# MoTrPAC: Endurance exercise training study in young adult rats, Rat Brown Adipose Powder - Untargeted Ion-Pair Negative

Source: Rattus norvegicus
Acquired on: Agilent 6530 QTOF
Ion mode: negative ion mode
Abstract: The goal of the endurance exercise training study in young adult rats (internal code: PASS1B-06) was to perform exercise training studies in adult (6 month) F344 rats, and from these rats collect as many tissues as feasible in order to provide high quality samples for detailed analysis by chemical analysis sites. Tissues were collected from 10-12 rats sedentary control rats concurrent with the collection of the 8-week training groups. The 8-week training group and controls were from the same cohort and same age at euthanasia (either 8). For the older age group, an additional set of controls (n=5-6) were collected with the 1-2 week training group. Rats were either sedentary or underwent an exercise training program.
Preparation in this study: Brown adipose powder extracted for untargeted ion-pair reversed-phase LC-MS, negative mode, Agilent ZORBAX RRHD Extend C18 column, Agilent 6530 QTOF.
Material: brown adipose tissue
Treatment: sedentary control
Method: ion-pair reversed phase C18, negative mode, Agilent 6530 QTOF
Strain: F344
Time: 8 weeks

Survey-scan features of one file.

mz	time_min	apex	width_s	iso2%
539.359	13.77	6.3e5	5	7
1019.702	13.77	1.5e4	4	-
146.966	13.79	3.5e4	92	-
571.853	13.82	1.8e4	77	-
59.014	13.90	2.4e4	12	-
367.212	13.92	2.4e4	6	-
499.284	13.94	1.3e4	6	-
741.808	14.00	1.6e4	78	-
326.181	14.04	1.3e5	10	-
826.755	14.04	1.3e4	8	-
327.184	14.09	2.0e4	10	-
741.771	14.15	1.6e4	9	-
911.721	14.20	1.4e4	20	-
501.277	14.22	4.6e4	5	10
486.855	14.22	1.7e4	28	-
656.801	14.22	1.7e4	22	-
564.270	14.22	1.6e4	5	9
571.829	14.25	1.9e4	28	-
130.939	14.25	1.4e4	48	-
741.777	14.27	1.8e4	27	-
326.180	14.29	1.4e5	39	-
124.980	14.29	1.0e5	48	-
401.880	14.29	1.7e4	24	-
996.697	14.29	1.4e4	26	-
146.960	14.30	3.6e4	41	-
265.138	14.39	1.4e5	5	5
307.146	14.39	2.1e4	4	-
350.112	14.39	1.3e4	5	-
529.331	14.40	1.9e4	5	-
806.988	14.44	1.5e4	10	-
297.142	14.47	5.3e5	9	5
561.337	14.47	5.7e4	8	10
382.116	14.47	5.1e4	8	-
552.065	14.47	2.9e4	10	8
467.091	14.47	2.8e4	9	9
637.039	14.47	2.4e4	9	10
722.013	14.47	1.9e4	10	-
982.961	14.52	9.2e5	4	-
979.986	14.52	3.8e5	4	4
984.967	14.52	3.9e4	4	-
205.153	14.54	3.4e4	4	-
661.255	14.60	7.2e4	6	7
309.164	14.60	3.3e4	4	-
683.236	14.60	1.6e4	6	18
651.058	14.62	2.0e4	8	13
736.033	14.62	1.4e4	9	-
279.156	14.64	1.7e4	6	-
815.259	14.64	1.5e4	10	19
576.358	14.65	4.1e4	7	8
481.109	14.65	3.7e4	8	9
645.306	14.65	2.7e4	9	-
566.083	14.65	2.7e4	8	9
397.139	14.65	2.0e4	10	-
730.280	14.65	1.5e4	7	20
421.218	14.67	1.1e6	6	7
506.193	14.67	7.1e4	6	14
361.177	14.67	4.5e4	5	-
685.412	14.69	4.8e4	5	-
353.191	14.69	2.6e4	4	-
755.362	14.69	2.4e4	4	-
591.165	14.69	2.2e4	4	-
623.327	14.70	2.9e4	8	-
199.165	14.70	1.4e4	5	-
595.276	14.72	1.5e4	7	-
529.277	14.74	2.1e4	4	-
397.217	14.74	1.5e4	4	-
568.269	14.79	2.1e4	4	-
595.289	14.80	8.6e4	4	7
680.266	14.80	1.6e4	4	-
326.192	14.85	2.8e5	31	-
410.162	14.85	6.2e4	11	-
450.263	14.85	5.1e4	5	-
555.304	14.85	2.9e4	5	-
495.139	14.85	2.6e4	11	-
663.292	14.85	1.8e4	4	-
386.237	14.85	1.8e4	5	-
520.268	14.85	1.6e4	6	-
325.185	14.87	8.3e5	11	-
500.278	14.87	1.0e5	5	-
293.179	14.87	8.4e4	5	-
589.389	14.87	8.3e4	11	13
327.189	14.87	5.6e4	8	3
653.300	14.87	1.9e4	8	-
585.255	14.87	1.8e4	5	-
552.331	14.87	1.4e4	6	13
578.346	14.89	7.6e4	6	8
507.273	14.89	3.9e4	6	-
581.319	14.90	1.7e5	5	5
476.277	14.90	6.9e4	5	5
844.514	14.90	2.4e4	6	20
666.296	14.90	2.4e4	6	-
524.278	14.94	6.8e4	6	-
580.117	14.94	1.8e4	12	-
411.165	14.94	1.4e4	11	-
665.095	14.94	1.3e4	12	-
629.321	14.95	5.0e4	6	-
626.346	14.95	2.3e4	7	-
621.305	14.95	2.2e4	5	-
868.517	14.97	2.3e4	4	19
548.319	14.97	1.6e4	6	-
